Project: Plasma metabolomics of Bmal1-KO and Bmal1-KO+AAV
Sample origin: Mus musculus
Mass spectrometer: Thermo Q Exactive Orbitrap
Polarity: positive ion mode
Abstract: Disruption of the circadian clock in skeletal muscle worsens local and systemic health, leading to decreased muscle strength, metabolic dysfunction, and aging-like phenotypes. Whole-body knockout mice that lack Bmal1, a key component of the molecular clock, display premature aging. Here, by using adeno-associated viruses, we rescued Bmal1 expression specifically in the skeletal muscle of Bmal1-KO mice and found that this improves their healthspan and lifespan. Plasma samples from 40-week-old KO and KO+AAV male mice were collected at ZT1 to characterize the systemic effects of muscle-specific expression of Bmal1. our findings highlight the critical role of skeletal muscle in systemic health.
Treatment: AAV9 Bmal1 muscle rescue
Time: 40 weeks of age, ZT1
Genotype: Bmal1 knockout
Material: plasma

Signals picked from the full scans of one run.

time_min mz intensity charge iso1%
0.71 206.893 7.5e6 1 1
0.71 350.810 1.3e6 - -
0.71 348.812 1.2e6 - -
0.71 264.852 1.6e6 - -
0.71 408.768 1.4e6 - -
0.72 80.948 2.0e7 - -
0.72 82.945 7.2e6 - -
0.72 266.849 1.7e6 - -
0.72 226.861 1.2e6 - -
0.72 96.922 2.0e7 - -
0.72 222.867 8.6e6 1 1
0.72 98.919 7.7e6 - -
0.72 282.822 2.4e6 - -
0.72 280.825 2.2e6 - -
0.72 298.796 1.4e6 - -
0.72 340.781 1.3e6 - -
0.72 398.739 1.3e6 - -
0.72 112.896 4.2e7 - -
0.72 114.893 2.4e7 - -
0.72 216.014 5.7e6 1 5
0.72 238.841 4.7e6 - -
0.72 240.838 3.6e6 - -
0.72 200.040 3.4e6 1 8
0.72 116.891 3.0e6 - -
0.72 231.988 1.7e6 - -
0.72 296.799 1.2e6 - -
0.73 235.056 1.8e6 - -
0.73 254.814 1.6e6 - -
0.73 201.933 1.3e6 - -
0.73 197.100 1.9e6 - -
0.73 213.074 1.4e6 - -
0.74 228.812 1.3e6 - -
0.74 304.742 1.2e6 - -
0.74 272.794 4.2e6 - -
0.74 138.906 3.7e6 - -
0.74 256.820 3.2e6 - -
0.74 288.768 3.2e6 - -
0.74 140.903 3.0e6 - -
0.74 170.854 3.0e6 - -
0.74 270.797 3.0e6 - -
0.74 254.823 2.4e6 - -
0.74 274.791 2.1e6 - -
0.74 172.851 2.1e6 - -
0.74 286.770 1.8e6 - -
0.74 330.752 1.8e6 - -
0.74 290.765 1.7e6 - -
0.74 388.710 1.7e6 - -
0.74 258.817 1.6e6 - -
0.74 404.684 1.6e6 - -
0.74 390.707 1.4e6 - -
0.74 230.809 1.3e6 - -
0.74 406.682 1.3e6 - -
0.74 156.076 6.4e7 1 7
0.74 175.118 2.3e7 1 6
0.74 178.058 1.3e7 1 6
0.74 194.032 9.8e6 1 6
0.74 110.071 4.2e6 - -
0.74 126.102 3.5e6 - -
0.74 116.071 3.2e6 - -
0.74 196.864 3.0e6 - -
0.74 154.880 2.3e6 - -
0.74 156.877 1.8e6 - -
0.74 216.833 1.2e6 - -
0.75 219.026 1.7e8 1 7
0.75 161.128 8.4e6 1 8
0.75 169.985 5.3e6 1 2
0.75 185.959 4.7e6 - -
0.75 212.838 3.5e6 - -
0.75 214.835 3.5e6 - -
0.75 198.862 3.2e6 - -
0.75 208.048 2.7e6 - -
0.75 242.112 1.2e6 - -
0.75 318.969 3.6e6 1 7
0.75 276.984 2.4e6 - -
0.75 207.013 2.3e6 - -
0.75 334.943 1.6e6 - -
0.75 163.977 1.2e6 - -
0.75 376.927 1.2e6 - -
0.75 378.924 1.2e6 - -
0.75 261.010 1.1e7 1 6
0.76 148.003 8.5e6 1 3
0.76 191.040 4.0e6 1 5
0.76 350.047 1.7e6 - -
0.76 203.052 7.8e8 1 7
0.76 147.076 9.8e7 1 5
0.76 383.114 8.2e7 - -
0.76 130.050 3.9e7 1 5
0.76 126.022 1.8e7 - -
0.76 192.074 1.2e7 1 7
0.76 189.159 7.0e6 1 9
0.76 144.065 5.0e6 - -
0.76 205.067 1.8e6 - -
0.76 84.045 1.3e6 - -
0.77 169.058 7.6e7 1 5
0.77 90.055 2.7e7 1 3
0.77 185.032 2.3e7 1 6
0.77 120.065 1.6e7 1 4
0.77 151.047 8.0e6 1 5
0.77 152.031 7.0e6 1 6
0.77 134.044 6.2e6 1 4
0.77 270.117 4.4e6 1 11
0.77 88.040 1.5e6 - -
0.77 170.092 4.1e7 1 8
0.77 85.029 3.6e7 1 5
0.77 97.029 3.4e7 1 5
0.77 145.049 3.2e7 1 6
0.77 127.039 3.1e7 1 7
0.77 109.028 5.5e6 1 6
0.77 132.065 5.5e6 1 7
0.77 102.055 1.9e6 - -
0.77 99.044 1.8e6 1 5
0.77 198.097 1.5e6 - -
0.77 81.034 1.3e6 - -
0.77 91.039 1.2e6 - -
0.77 103.039 1.2e6 - -
0.77 167.021 1.2e6 - -
0.77 325.111 1.9e7 1 13
0.77 163.059 8.0e6 1 8
0.77 124.087 1.3e6 - -
0.78 384.118 1.1e7 1 24
0.78 223.091 1.2e7 1 8
0.78 241.102 7.0e6 1 6
0.79 361.120 1.3e6 1 12
0.79 391.100 3.6e6 1 17
0.79 196.864 1.6e6 - -
0.79 280.091 5.7e7 1 8
0.79 181.058 7.3e6 1 6
0.79 258.109 6.3e6 1 9
0.79 263.084 4.6e6 1 8
0.79 245.073 2.1e6 - -
0.79 198.862 1.8e6 - -
0.79 131.081 1.6e6 - -
0.79 98.919 1.6e6 - -
0.79 154.880 1.5e6 - -
0.79 138.906 1.2e6 - -
0.79 272.793 1.2e6 - -
0.79 197.031 1.1e6 - -
0.80 121.072 5.9e7 1 2
0.80 112.896 6.0e6 - -
0.80 214.836 2.0e6 - -
0.80 122.027 1.4e6 - -
0.80 114.893 3.0e6 - -
0.80 227.063 5.6e6 1 9
0.80 148.060 2.4e6 - -
0.80 170.854 1.4e6 - -
0.80 299.170 1.3e6 - -
0.81 296.065 2.1e7 1 9
0.81 338.049 1.5e6 1 11
0.81 198.084 3.3e7 1 6
0.81 249.045 1.6e6 - -
0.81 83.022 3.3e7 1 1
0.81 104.071 4.8e6 1 5
0.81 225.034 2.9e6 1 6
0.81 120.102 1.8e6 - -
0.82 214.058 2.0e7 1 6
0.82 220.066 4.1e6 1 6
0.82 236.040 3.0e6 1 6
0.82 98.996 1.2e6 - -
0.82 159.076 1.1e7 1 6
0.82 243.037 1.4e6 1 8
0.83 176.102 2.3e7 1 7
0.83 118.061 1.6e6 - -
0.83 156.042 3.0e7 1 5
0.83 140.068 2.8e7 1 5
0.83 115.037 2.1e7 1 3
0.84 205.081 7.1e6 1 8
0.84 93.055 1.4e6 - -
0.85 257.146 1.9e7 1 10
0.85 235.164 8.0e6 1 11
0.85 273.120 3.8e6 1 11
0.85 145.097 3.5e6 - -
0.85 188.175 2.0e6 1 10
0.85 260.973 1.9e6 1 6
0.85 173.092 3.3e7 1 8
0.85 195.073 6.1e6 1 7
0.85 218.988 4.1e6 1 5
0.85 276.947 1.8e6 1 6
0.85 211.047 1.3e6 1 8
0.85 118.086 1.6e8 1 5
0.85 181.033 3.4e7 1 4
0.85 203.015 1.1e7 1 4
0.85 159.051 1.1e7 1 5
0.85 197.007 4.3e6 1 4
0.85 116.046 3.0e6 1 4
0.85 238.991 2.2e6 1 5
0.85 254.965 1.2e6 - -
0.86 161.091 4.2e6 1 7
0.86 334.905 1.1e6 1 7
0.87 221.185 2.7e7 1 9
0.88 104.107 1.4e8 1 6
0.88 187.057 5.1e7 1 6
0.88 203.032 3.6e6 - -
0.88 129.054 3.0e6 1 7
0.88 285.068 1.2e6 - -
0.88 263.086 3.0e6 1 11
0.88 243.182 2.4e6 1 10
0.88 367.120 1.5e6 1 15
0.90 116.071 1.8e8 1 6
0.90 138.052 2.7e6 - -
0.90 70.066 2.6e6 1 6
